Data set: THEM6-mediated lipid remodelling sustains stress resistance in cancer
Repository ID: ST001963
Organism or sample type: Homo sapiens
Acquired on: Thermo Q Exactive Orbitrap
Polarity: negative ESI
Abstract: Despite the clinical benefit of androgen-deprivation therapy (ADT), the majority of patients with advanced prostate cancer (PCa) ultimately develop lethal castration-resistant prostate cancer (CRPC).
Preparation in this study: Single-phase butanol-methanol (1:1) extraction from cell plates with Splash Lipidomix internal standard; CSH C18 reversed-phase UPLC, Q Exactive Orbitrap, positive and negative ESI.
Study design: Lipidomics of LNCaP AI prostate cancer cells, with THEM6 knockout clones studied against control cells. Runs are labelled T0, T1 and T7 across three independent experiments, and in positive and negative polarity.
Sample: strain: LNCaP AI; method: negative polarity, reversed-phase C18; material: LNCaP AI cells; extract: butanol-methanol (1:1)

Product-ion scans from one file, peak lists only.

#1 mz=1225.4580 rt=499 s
<pre>
#1 (131.145) 4
#2 (150.832) 4
#3 (160.186) 3
#4 (241.012) 14
#5 (283.265) 20
#6 (305.249) 15
#7 (362.744) 4
#8 (419.255) 4
#9 (512.014) 3
#10 (557.972) 4
#11 (581.309) 4
#12 (724.647) 4
#13 (831.179) 4
#14 (887.570) 100
</pre>

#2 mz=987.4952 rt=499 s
<pre>
#1 (78.959) 14
#2 (96.960) 36
#3 (152.995) 11
#4 (241.012) 37
#5 (283.265) 52
#6 (284.268) 13
#7 (305.250) 43
#8 (306.253) 39
#9 (665.239) 11
#10 (887.570) 12
#11 (888.573) 34
#12 (889.577) 100
#13 (969.478) 9
#14 (987.494) 43
</pre>

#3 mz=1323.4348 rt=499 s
<pre>
#1 (122.031) 4
#2 (241.012) 5
#3 (305.248) 7
#4 (530.629) 4
#5 (581.312) 6
#6 (755.581) 5
#7 (760.172) 5
#8 (887.571) 100
#9 (1021.381) 5
#10 (1297.015) 5
</pre>

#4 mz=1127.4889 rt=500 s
<pre>
#1 (84.868) 4
#2 (87.006) 5
#3 (88.890) 4
#4 (99.924) 4
#5 (152.995) 7
#6 (241.012) 12
#7 (283.265) 25
#8 (305.249) 27
#9 (409.262) 5
#10 (419.260) 5
#11 (474.040) 5
#12 (887.567) 100
</pre>

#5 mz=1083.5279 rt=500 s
<pre>
#1 (102.910) 9
#2 (273.887) 8
#3 (283.264) 17
#4 (305.250) 11
#5 (376.353) 9
#6 (860.413) 10
#7 (887.570) 100
</pre>

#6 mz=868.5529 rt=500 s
<pre>
#1 (78.959) 28
#2 (96.970) 100
#3 (158.990) 7
#4 (161.811) 7
#5 (186.027) 7
#6 (186.065) 7
#7 (238.731) 7
#8 (475.670) 8
#9 (766.892) 9
#10 (776.622) 9
#11 (793.751) 9
</pre>

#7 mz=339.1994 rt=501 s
<pre>
#1 (51.977) 2
#2 (97.911) 2
#3 (181.898) 2
#4 (247.820) 3
#5 (270.176) 3
#6 (339.200) 100
</pre>

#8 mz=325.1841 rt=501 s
<pre>
#1 (51.049) 1
#2 (79.981) 1
#3 (108.949) 1
#4 (183.012) 2
#5 (219.893) 1
#6 (325.185) 100
</pre>

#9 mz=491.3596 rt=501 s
<pre>
#1 (59.931) 7
#2 (281.833) 9
#3 (328.031) 11
#4 (464.113) 11
#5 (473.190) 100
</pre>

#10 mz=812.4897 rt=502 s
<pre>
#1 (78.959) 13
#2 (96.970) 19
#3 (152.996) 22
#4 (253.217) 24
#5 (255.233) 38
#6 (279.233) 100
#7 (281.249) 14
#8 (283.264) 34
#9 (303.233) 62
#10 (305.249) 12
#11 (419.258) 13
#12 (437.267) 10
#13 (714.508) 30
#14 (752.557) 15
</pre>

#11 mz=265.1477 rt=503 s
<pre>
#1 (61.011) 1
#2 (96.960) 26
#3 (129.152) 1
#4 (189.024) 1
#5 (236.276) 1
#6 (265.148) 100
</pre>

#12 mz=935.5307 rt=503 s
<pre>
#1 (96.960) 25
#2 (96.970) 11
#3 (150.080) 8
#4 (169.188) 7
#5 (220.128) 7
#6 (241.012) 27
#7 (255.233) 30
#8 (283.264) 36
#9 (357.412) 7
#10 (465.345) 7
#11 (623.719) 8
#12 (713.084) 8
#13 (740.272) 9
#14 (837.553) 100
</pre>

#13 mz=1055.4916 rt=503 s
<pre>
#1 (88.029) 7
#2 (124.085) 9
#3 (134.117) 6
#4 (184.022) 9
#5 (241.014) 7
#6 (251.232) 7
#7 (255.234) 14
#8 (283.266) 8
#9 (837.555) 100
</pre>

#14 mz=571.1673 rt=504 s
<pre>
#1 (78.959) 3
#2 (162.922) 3
#3 (397.808) 3
#4 (460.281) 3
#5 (473.190) 100
#6 (474.191) 5
#7 (491.202) 5
#8 (540.732) 3
#9 (543.342) 4
</pre>

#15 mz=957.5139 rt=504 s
<pre>
#1 (96.970) 21
#2 (100.084) 12
#3 (106.868) 13
#4 (241.011) 23
#5 (255.233) 29
#6 (279.236) 15
#7 (283.263) 20
#8 (425.094) 15
#9 (611.952) 15
#10 (703.294) 16
#11 (837.550) 100
#12 (912.689) 15
</pre>

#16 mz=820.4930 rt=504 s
<pre>
#1 (95.060) 8
#2 (156.135) 7
#3 (162.913) 8
#4 (179.938) 7
#5 (231.870) 7
#6 (277.218) 8
#7 (303.234) 100
#8 (441.780) 9
#9 (657.195) 9
#10 (712.965) 8
#11 (722.520) 35
#12 (814.320) 10
</pre>

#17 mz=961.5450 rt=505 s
<pre>
#1 (96.960) 31
#2 (96.970) 6
#3 (114.148) 3
#4 (152.996) 6
#5 (223.001) 5
#6 (241.012) 34
#7 (281.249) 43
#8 (283.265) 49
#9 (297.038) 7
#10 (419.257) 5
#11 (493.142) 5
#12 (528.641) 4
#13 (581.311) 8
#14 (863.570) 100
</pre>

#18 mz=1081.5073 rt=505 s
<pre>
#1 (86.034) 2
#2 (152.996) 4
#3 (221.808) 2
#4 (241.012) 15
#5 (281.249) 16
#6 (283.266) 18
#7 (297.038) 3
#8 (317.887) 2
#9 (323.713) 2
#10 (407.252) 2
#11 (419.257) 8
#12 (562.670) 2
#13 (581.309) 9
#14 (863.570) 100
</pre>

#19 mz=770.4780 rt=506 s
<pre>
#1 (78.959) 2
#2 (96.970) 3
#3 (140.871) 2
#4 (204.886) 2
#5 (227.202) 14
#6 (253.218) 100
#7 (273.165) 2
#8 (281.249) 11
#9 (403.265) 3
#10 (436.283) 4
#11 (535.681) 2
#12 (672.501) 21
</pre>

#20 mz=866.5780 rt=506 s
<pre>
#1 (78.959) 12
#2 (152.996) 22
#3 (223.001) 11
#4 (241.012) 32
#5 (242.016) 13
#6 (243.017) 15
#7 (281.249) 26
#8 (282.252) 37
#9 (283.262) 39
#10 (284.268) 42
#11 (285.270) 21
#12 (421.265) 4
#13 (584.321) 4
#14 (866.579) 100
</pre>

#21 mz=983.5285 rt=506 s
<pre>
#1 (78.958) 4
#2 (152.996) 7
#3 (223.001) 5
#4 (228.911) 4
#5 (241.012) 19
#6 (281.249) 21
#7 (283.265) 39
#8 (310.026) 4
#9 (540.814) 4
#10 (579.458) 3
#11 (581.308) 6
#12 (863.571) 100
</pre>

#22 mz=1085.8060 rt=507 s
<pre>
#1 (78.959) 19
#2 (96.970) 9
#3 (114.854) 4
#4 (152.995) 6
#5 (164.172) 5
#6 (223.064) 5
#7 (281.249) 60
#8 (283.264) 49
#9 (463.246) 68
#10 (522.751) 5
#11 (756.547) 5
#12 (821.554) 6
#13 (921.619) 5
#14 (1085.806) 100
</pre>

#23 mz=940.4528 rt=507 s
<pre>
#1 (78.959) 16
#2 (92.101) 5
#3 (96.970) 42
#4 (116.091) 4
#5 (198.919) 15
#6 (216.929) 5
#7 (259.243) 7
#8 (303.233) 100
#9 (436.283) 10
#10 (606.484) 5
#11 (639.102) 5
#12 (722.512) 44
#13 (752.978) 5
#14 (842.474) 32
</pre>

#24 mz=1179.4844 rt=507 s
<pre>
#1 (84.955) 6
#2 (152.122) 5
#3 (241.012) 6
#4 (283.263) 9
#5 (390.024) 7
#6 (629.415) 7
#7 (657.995) 6
#8 (757.155) 7
#9 (863.573) 100
</pre>

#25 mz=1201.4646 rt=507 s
<pre>
#1 (83.907) 6
#2 (129.838) 7
#3 (241.012) 12
#4 (281.249) 9
#5 (283.264) 12
#6 (721.619) 7
#7 (863.566) 100
</pre>

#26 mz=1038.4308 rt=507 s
<pre>
#1 (96.970) 46
#2 (112.901) 11
#3 (198.918) 18
#4 (216.928) 59
#5 (240.988) 10
#6 (257.252) 10
#7 (303.234) 100
#8 (334.725) 11
#9 (371.681) 10
#10 (436.283) 12
#11 (513.012) 10
#12 (722.514) 57
#13 (752.987) 11
#14 (842.480) 55
</pre>

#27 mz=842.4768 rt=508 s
<pre>
#1 (78.959) 16
#2 (96.970) 52
#3 (139.117) 7
#4 (216.896) 7
#5 (279.754) 6
#6 (293.249) 11
#7 (303.233) 100
#8 (436.286) 23
#9 (461.479) 7
#10 (480.239) 8
#11 (533.332) 7
#12 (652.722) 7
#13 (722.512) 25
#14 (797.256) 8
</pre>

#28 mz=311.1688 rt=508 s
<pre>
#1 (102.980) 1
#2 (183.012) 3
#3 (311.169) 100
</pre>

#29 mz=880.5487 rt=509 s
<pre>
#1 (78.959) 30
#2 (96.970) 100
#3 (97.025) 1
#4 (150.904) 2
#5 (160.085) 2
#6 (255.234) 2
#7 (305.249) 8
#8 (357.437) 2
#9 (448.363) 2
</pre>

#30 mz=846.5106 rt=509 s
<pre>
#1 (78.959) 3
#2 (96.969) 3
#3 (140.012) 3
#4 (235.072) 2
#5 (285.259) 4
#6 (303.233) 54
#7 (305.248) 3
#8 (329.249) 100
#9 (418.276) 4
#10 (436.283) 14
#11 (462.301) 5
#12 (498.358) 3
#13 (748.530) 56
</pre>

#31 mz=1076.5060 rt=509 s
<pre>
#1 (76.889) 2
#2 (78.959) 34
#3 (96.970) 100
#4 (176.936) 19
#5 (194.947) 16
#6 (199.797) 2
#7 (385.177) 3
#8 (427.912) 3
#9 (474.726) 2
#10 (699.262) 3
#11 (768.557) 3
#12 (880.553) 14
</pre>

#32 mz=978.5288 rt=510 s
<pre>
#1 (78.959) 24
#2 (96.878) 2
#3 (96.970) 100
#4 (176.936) 16
#5 (194.947) 8
#6 (615.025) 2
#7 (740.101) 2
#8 (785.917) 2
#9 (880.556) 3
</pre>

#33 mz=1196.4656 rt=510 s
<pre>
#1 (96.970) 35
#2 (198.917) 65
#3 (216.929) 100
#4 (299.080) 6
#5 (314.905) 11
#6 (544.804) 9
</pre>

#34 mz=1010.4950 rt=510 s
<pre>
#1 (78.959) 36
#2 (96.970) 100
#3 (124.017) 7
#4 (176.936) 37
#5 (194.947) 35
#6 (201.113) 7
#7 (297.147) 7
#8 (329.747) 8
#9 (648.063) 9
#10 (655.690) 8
#11 (689.837) 10
#12 (695.314) 8
#13 (814.528) 10
#14 (990.531) 9
</pre>

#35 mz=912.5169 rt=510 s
<pre>
#1 (78.959) 25
#2 (96.970) 100
#3 (101.055) 4
#4 (139.064) 4
#5 (147.024) 4
#6 (160.191) 4
#7 (176.936) 9
#8 (194.947) 20
#9 (230.235) 4
#10 (603.367) 5
#11 (678.556) 4
#12 (856.116) 5
#13 (908.402) 6
</pre>

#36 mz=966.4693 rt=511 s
<pre>
#1 (67.053) 8
#2 (78.959) 9
#3 (96.970) 65
#4 (184.794) 10
#5 (197.929) 9
#6 (198.918) 21
#7 (223.899) 9
#8 (303.232) 74
#9 (329.249) 74
#10 (541.246) 13
#11 (748.534) 100
#12 (753.492) 10
#13 (868.502) 21
</pre>

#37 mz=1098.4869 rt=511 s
<pre>
#1 (78.959) 30
#2 (96.969) 62
#3 (198.918) 77
#4 (216.928) 100
#5 (331.280) 8
#6 (588.113) 8
#7 (606.862) 8
#8 (791.160) 8
#9 (959.264) 8
</pre>

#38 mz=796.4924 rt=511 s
<pre>
#1 (69.946) 2
#2 (82.986) 2
#3 (96.970) 3
#4 (253.217) 100
#5 (281.250) 7
#6 (462.301) 4
#7 (698.512) 13
</pre>

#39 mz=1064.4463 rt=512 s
<pre>
#1 (78.959) 36
#2 (96.970) 40
#3 (98.008) 21
#4 (216.928) 100
#5 (225.942) 20
#6 (286.150) 20
#7 (303.232) 44
#8 (329.250) 29
#9 (336.764) 22
#10 (530.108) 22
#11 (748.529) 77
#12 (762.245) 24
#13 (810.317) 29
#14 (868.492) 43
</pre>

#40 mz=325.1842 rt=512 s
<pre>
#1 (73.978) 1
#2 (75.062) 1
#3 (79.938) 1
#4 (87.905) 1
#5 (180.870) 1
#6 (183.012) 2
#7 (252.096) 1
#8 (269.998) 1
#9 (325.185) 100
</pre>

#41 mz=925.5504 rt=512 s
<pre>
#1 (69.930) 3
#2 (78.959) 23
#3 (96.970) 100
#4 (176.936) 6
#5 (194.948) 3
#6 (588.903) 3
#7 (632.140) 3
#8 (715.581) 12
#9 (827.567) 13
</pre>

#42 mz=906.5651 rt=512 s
<pre>
#1 (78.959) 32
#2 (96.970) 100
#3 (160.979) 2
#4 (203.023) 2
#5 (387.014) 3
#6 (509.917) 3
#7 (605.102) 2
#8 (866.981) 3
</pre>

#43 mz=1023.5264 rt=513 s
<pre>
#1 (78.959) 28
#2 (96.970) 100
#3 (147.882) 6
#4 (176.937) 8
#5 (194.947) 7
#6 (216.099) 6
#7 (303.940) 8
#8 (356.113) 8
#9 (612.757) 7
#10 (687.736) 6
#11 (715.575) 14
#12 (816.879) 7
#13 (827.574) 39
</pre>

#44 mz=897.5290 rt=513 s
<pre>
#1 (64.070) 3
#2 (73.102) 3
#3 (83.996) 2
#4 (96.960) 18
#5 (152.996) 5
#6 (274.071) 3
#7 (283.265) 36
#8 (305.249) 100
#9 (306.252) 4
#10 (515.782) 3
#11 (799.557) 48
</pre>

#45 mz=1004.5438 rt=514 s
<pre>
#1 (78.959) 30
#2 (79.079) 3
#3 (96.970) 100
#4 (121.032) 3
#5 (176.936) 18
#6 (194.947) 10
#7 (257.157) 3
#8 (406.218) 3
#9 (468.198) 4
#10 (534.091) 6
#11 (534.169) 5
#12 (786.577) 4
#13 (786.732) 4
</pre>

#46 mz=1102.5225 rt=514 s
<pre>
#1 (78.959) 35
#2 (96.970) 100
#3 (123.953) 4
#4 (176.936) 18
#5 (194.947) 19
#6 (336.072) 4
#7 (392.370) 4
#8 (533.955) 6
#9 (535.793) 4
#10 (589.641) 5
#11 (906.577) 9
</pre>

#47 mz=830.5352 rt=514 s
<pre>
#1 (78.959) 25
#2 (96.970) 100
#3 (104.857) 1
#4 (114.043) 1
#5 (121.987) 1
#6 (154.185) 1
#7 (202.854) 1
#8 (255.233) 5
#9 (255.970) 1
#10 (256.237) 2
#11 (286.965) 1
#12 (305.249) 6
#13 (306.253) 6
#14 (307.260) 2
</pre>

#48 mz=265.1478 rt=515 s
<pre>
#1 (96.960) 31
#2 (189.921) 1
#3 (265.148) 100
</pre>

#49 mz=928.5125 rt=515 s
<pre>
#1 (78.959) 27
#2 (88.904) 1
#3 (95.894) 1
#4 (96.970) 100
#5 (176.936) 19
#6 (194.947) 12
#7 (282.063) 2
#8 (364.706) 2
#9 (600.408) 2
#10 (631.793) 2
</pre>

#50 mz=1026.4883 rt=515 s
<pre>
#1 (78.959) 29
#2 (96.970) 100
#3 (108.037) 2
#4 (176.936) 26
#5 (193.172) 3
#6 (194.946) 23
#7 (198.918) 6
#8 (307.729) 2
#9 (402.442) 3
#10 (495.763) 3
#11 (698.171) 3
#12 (830.538) 12
#13 (1016.127) 3
</pre>

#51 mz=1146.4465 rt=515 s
<pre>
#1 (96.970) 34
#2 (103.970) 6
#3 (198.919) 57
#4 (216.928) 100
#5 (227.979) 5
#6 (314.905) 7
#7 (475.341) 7
#8 (720.686) 6
</pre>

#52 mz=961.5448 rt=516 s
<pre>
#1 (96.960) 38
#2 (96.970) 29
#3 (281.248) 36
#4 (283.265) 27
#5 (550.172) 26
#6 (768.484) 30
#7 (863.567) 100
</pre>

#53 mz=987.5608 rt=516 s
<pre>
#1 (73.969) 2
#2 (78.959) 4
#3 (96.960) 34
#4 (152.996) 14
#5 (223.001) 5
#6 (241.012) 27
#7 (283.264) 45
#8 (297.038) 5
#9 (307.265) 40
#10 (419.257) 5
#11 (509.581) 3
#12 (581.313) 9
#13 (889.586) 100
#14 (890.587) 5
</pre>

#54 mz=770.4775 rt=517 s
<pre>
#1 (96.970) 2
#2 (152.996) 2
#3 (222.199) 2
#4 (253.218) 100
#5 (253.244) 4
#6 (325.907) 2
#7 (418.272) 3
#8 (436.283) 8
#9 (672.502) 27
</pre>

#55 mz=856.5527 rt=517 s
<pre>
#1 (78.959) 27
#2 (96.970) 100
#3 (255.232) 1
#4 (281.249) 3
#5 (282.253) 1
#6 (305.250) 4
#7 (306.252) 5
#8 (796.577) 1
</pre>

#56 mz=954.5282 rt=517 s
<pre>
#1 (78.959) 28
#2 (96.970) 100
#3 (176.936) 19
#4 (194.947) 12
#5 (281.251) 2
#6 (404.692) 1
#7 (795.601) 1
#8 (856.552) 5
</pre>

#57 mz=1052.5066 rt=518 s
<pre>
#1 (78.959) 35
#2 (96.970) 100
#3 (158.925) 1
#4 (176.936) 23
#5 (194.947) 21
#6 (197.792) 1
#7 (281.247) 1
#8 (520.174) 1
#9 (856.552) 13
</pre>

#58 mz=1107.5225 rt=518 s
<pre>
#1 (78.959) 3
#2 (79.093) 3
#3 (152.996) 6
#4 (219.797) 3
#5 (241.012) 17
#6 (283.264) 19
#7 (307.266) 21
#8 (419.257) 6
#9 (581.309) 12
#10 (852.935) 4
#11 (889.584) 100
</pre>

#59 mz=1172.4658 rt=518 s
<pre>
#1 (96.970) 32
#2 (176.936) 3
#3 (194.947) 6
#4 (198.918) 40
#5 (216.928) 100
#6 (286.693) 2
#7 (309.309) 3
#8 (314.905) 17
#9 (541.288) 3
#10 (616.079) 2
#11 (837.396) 3
#12 (907.186) 3
#13 (1166.188) 3
</pre>

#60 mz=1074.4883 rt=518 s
<pre>
#1 (78.959) 23
#2 (87.051) 2
#3 (96.970) 51
#4 (125.044) 2
#5 (176.936) 5
#6 (194.947) 3
#7 (198.918) 67
#8 (216.929) 100
#9 (256.232) 2
#10 (314.908) 3
#11 (565.640) 2
#12 (670.791) 2
#13 (1072.564) 2
</pre>

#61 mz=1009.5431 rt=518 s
<pre>
#1 (75.884) 8
#2 (79.099) 10
#3 (89.931) 9
#4 (154.055) 9
#5 (197.198) 14
#6 (241.011) 16
#7 (283.265) 34
#8 (307.265) 16
#9 (597.820) 11
#10 (889.584) 100
</pre>

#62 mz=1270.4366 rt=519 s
<pre>
#1 (96.970) 25
#2 (136.900) 4
#3 (198.918) 29
#4 (216.928) 100
#5 (250.297) 4
#6 (272.332) 4
#7 (314.907) 17
#8 (694.522) 6
#9 (747.140) 5
#10 (836.979) 5
</pre>

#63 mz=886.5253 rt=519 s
<pre>
#1 (78.959) 17
#2 (96.960) 4
#3 (152.996) 47
#4 (244.909) 3
#5 (281.249) 29
#6 (283.264) 100
#7 (341.216) 3
#8 (417.243) 11
#9 (419.258) 41
#10 (437.266) 16
#11 (559.273) 4
#12 (701.515) 52
#13 (702.516) 3
#14 (788.543) 26
</pre>

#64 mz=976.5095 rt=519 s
<pre>
#1 (78.959) 44
#2 (96.970) 86
#3 (145.866) 4
#4 (159.839) 5
#5 (198.918) 100
#6 (216.929) 85
#7 (251.164) 5
#8 (283.084) 5
#9 (292.976) 5
#10 (544.281) 5
</pre>

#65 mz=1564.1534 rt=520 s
<pre>
#1 (168.043) 2
#2 (255.233) 41
#3 (281.249) 100
#4 (301.257) 1
#5 (324.561) 1
#6 (414.130) 1
#7 (452.192) 1
#8 (480.312) 2
#9 (542.750) 2
#10 (596.776) 2
#11 (744.558) 92
#12 (909.598) 2
#13 (1469.838) 2
</pre>

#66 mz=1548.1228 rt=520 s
<pre>
#1 (152.996) 39
#2 (281.249) 48
#3 (282.252) 7
#4 (283.264) 100
#5 (283.293) 7
#6 (284.268) 26
#7 (419.257) 49
#8 (420.260) 10
#9 (701.514) 62
#10 (702.516) 51
#11 (788.550) 35
#12 (789.549) 30
#13 (1224.927) 7
#14 (1284.448) 7
</pre>

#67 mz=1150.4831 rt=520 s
<pre>
#1 (96.970) 100
#2 (176.936) 25
#3 (194.947) 59
#4 (297.167) 11
#5 (300.998) 10
#6 (856.546) 23
#7 (1028.084) 13
#8 (1072.306) 14
</pre>

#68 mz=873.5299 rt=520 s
<pre>
#1 (96.960) 2
#2 (112.986) 7
#3 (152.996) 7
#4 (171.007) 3
#5 (281.249) 100
#6 (282.252) 2
#7 (283.264) 33
#8 (309.281) 3
#9 (419.258) 3
#10 (493.295) 1
#11 (511.303) 2
#12 (775.553) 43
#13 (776.552) 3
</pre>

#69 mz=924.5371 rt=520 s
<pre>
#1 (66.936) 2
#2 (78.959) 19
#3 (96.970) 100
#4 (164.957) 65
#5 (264.974) 3
#6 (300.724) 2
#7 (399.825) 2
#8 (578.851) 3
#9 (602.074) 2
#10 (728.595) 3
#11 (770.432) 3
#12 (770.832) 3
</pre>

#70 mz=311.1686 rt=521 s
<pre>
#1 (74.101) 2
#2 (130.996) 2
#3 (175.200) 2
#4 (183.013) 2
#5 (311.169) 100
</pre>

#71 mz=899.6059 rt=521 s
<pre>
#1 (78.959) 32
#2 (139.016) 34
#3 (152.859) 32
#4 (224.924) 33
#5 (241.012) 38
#6 (333.280) 41
#7 (403.264) 42
#8 (409.005) 32
#9 (464.685) 32
#10 (635.167) 35
#11 (680.539) 43
#12 (899.614) 100
</pre>

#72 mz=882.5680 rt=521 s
<pre>
#1 (78.959) 24
#2 (84.907) 2
#3 (96.970) 100
#4 (192.181) 3
#5 (242.821) 3
#6 (274.935) 3
#7 (297.965) 3
#8 (702.732) 3
</pre>

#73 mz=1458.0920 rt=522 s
<pre>
#1 (179.217) 8
#2 (253.218) 34
#3 (272.771) 7
#4 (279.234) 100
#5 (436.285) 8
#6 (486.041) 8
#7 (698.515) 59
#8 (879.854) 9
#9 (1266.126) 10
</pre>

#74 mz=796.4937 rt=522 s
<pre>
#1 (78.958) 4
#2 (96.970) 3
#3 (196.038) 3
#4 (253.218) 55
#5 (255.233) 8
#6 (279.233) 100
#7 (280.237) 3
#8 (281.249) 13
#9 (418.274) 3
#10 (419.734) 2
#11 (436.284) 5
#12 (543.592) 3
#13 (698.514) 27
#14 (699.524) 3
</pre>

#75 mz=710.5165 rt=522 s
<pre>
#1 (60.058) 3
#2 (107.902) 4
#3 (286.735) 4
#4 (291.234) 100
#5 (295.257) 4
#6 (305.251) 6
#7 (313.225) 4
#8 (363.052) 4
#9 (436.285) 4
#10 (445.937) 4
#11 (578.851) 4
#12 (613.263) 4
#13 (708.256) 4
#14 (710.512) 4
</pre>

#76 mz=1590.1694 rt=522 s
<pre>
#1 (255.233) 15
#2 (281.249) 100
#3 (380.427) 2
#4 (385.787) 2
#5 (389.020) 3
#6 (438.775) 3
#7 (465.200) 3
#8 (529.346) 2
#9 (554.404) 2
#10 (660.337) 2
#11 (744.562) 31
#12 (770.571) 30
#13 (782.348) 3
#14 (1082.638) 3
</pre>

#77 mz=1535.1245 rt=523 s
<pre>
#1 (106.598) 15
#2 (263.157) 16
#3 (263.426) 18
#4 (270.580) 17
#5 (281.249) 100
#6 (283.263) 29
#7 (408.004) 21
#8 (434.938) 18
#9 (590.924) 16
#10 (775.547) 84
#11 (799.338) 18
#12 (889.692) 20
#13 (1216.996) 19
#14 (1507.603) 21
</pre>

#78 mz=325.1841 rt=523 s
<pre>
#1 (62.934) 2
#2 (186.979) 2
#3 (195.888) 2
#4 (235.117) 2
#5 (262.288) 3
#6 (325.185) 100
</pre>

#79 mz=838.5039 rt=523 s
<pre>
#1 (140.012) 2
#2 (152.996) 6
#3 (196.038) 3
#4 (255.233) 38
#5 (283.264) 3
#6 (305.249) 100
#7 (306.252) 2
#8 (452.279) 8
#9 (517.329) 2
#10 (718.655) 2
#11 (740.526) 26
</pre>

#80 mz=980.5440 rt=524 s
<pre>
#1 (78.959) 30
#2 (96.970) 100
#3 (149.853) 1
#4 (157.086) 1
#5 (176.936) 17
#6 (194.947) 13
#7 (281.250) 2
#8 (419.858) 2
#9 (568.050) 1
#10 (882.564) 5
#11 (919.842) 2
</pre>

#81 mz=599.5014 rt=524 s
<pre>
#1 (61.988) 100
</pre>

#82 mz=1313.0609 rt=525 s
<pre>
#1 (238.836) 10
#2 (281.250) 100
#3 (283.264) 21
#4 (407.907) 10
#5 (408.427) 10
#6 (775.553) 87
#7 (1167.025) 14
</pre>

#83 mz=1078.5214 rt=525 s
<pre>
#1 (78.959) 32
#2 (84.067) 2
#3 (96.970) 100
#4 (176.936) 25
#5 (184.181) 2
#6 (194.947) 27
#7 (218.108) 2
#8 (219.890) 2
#9 (281.250) 3
#10 (321.351) 2
#11 (352.814) 2
#12 (882.570) 16
#13 (900.632) 3
</pre>

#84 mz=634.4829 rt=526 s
<pre>
#1 (62.997) 1
#2 (78.959) 28
#3 (96.960) 39
#4 (96.970) 100
#5 (137.850) 2
#6 (142.057) 2
#7 (145.965) 2
#8 (190.178) 2
#9 (510.721) 2
</pre>

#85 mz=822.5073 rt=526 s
<pre>
#1 (72.078) 3
#2 (237.037) 2
#3 (246.218) 3
#4 (279.233) 100
#5 (281.249) 29
#6 (462.297) 5
#7 (541.294) 3
#8 (724.530) 24
</pre>

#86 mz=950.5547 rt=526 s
<pre>
#1 (78.959) 23
#2 (96.970) 100
#3 (145.988) 5
#4 (164.957) 74
#5 (193.216) 4
#6 (220.053) 5
</pre>

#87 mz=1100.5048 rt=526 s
<pre>
#1 (78.959) 27
#2 (96.970) 53
#3 (176.936) 5
#4 (198.918) 79
#5 (216.928) 100
#6 (389.283) 4
#7 (676.547) 5
</pre>

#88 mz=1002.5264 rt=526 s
<pre>
#1 (78.959) 29
#2 (79.940) 6
#3 (90.931) 7
#4 (96.970) 92
#5 (98.118) 7
#6 (146.100) 6
#7 (198.918) 100
#8 (216.928) 76
#9 (402.382) 8
#10 (693.996) 8
</pre>

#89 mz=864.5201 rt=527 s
<pre>
#1 (78.959) 5
#2 (140.012) 2
#3 (152.996) 4
#4 (196.038) 4
#5 (241.012) 4
#6 (281.249) 44
#7 (282.252) 2
#8 (283.264) 4
#9 (284.267) 2
#10 (305.249) 100
#11 (306.251) 4
#12 (337.311) 2
#13 (478.296) 5
#14 (766.543) 24
</pre>

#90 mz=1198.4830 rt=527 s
<pre>
#1 (96.970) 39
#2 (100.137) 6
#3 (105.987) 4
#4 (171.045) 4
#5 (176.936) 5
#6 (198.918) 57
#7 (216.929) 100
#8 (314.906) 21
#9 (355.179) 5
#10 (515.406) 4
#11 (532.096) 5
#12 (1113.268) 5
</pre>

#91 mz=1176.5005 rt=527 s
<pre>
#1 (87.983) 8
#2 (95.088) 8
#3 (96.970) 100
#4 (110.068) 8
#5 (176.936) 38
#6 (194.946) 34
#7 (219.047) 10
#8 (311.945) 9
#9 (388.368) 9
#10 (402.028) 10
#11 (448.881) 9
#12 (882.568) 43
#13 (943.223) 9
#14 (966.706) 9
</pre>
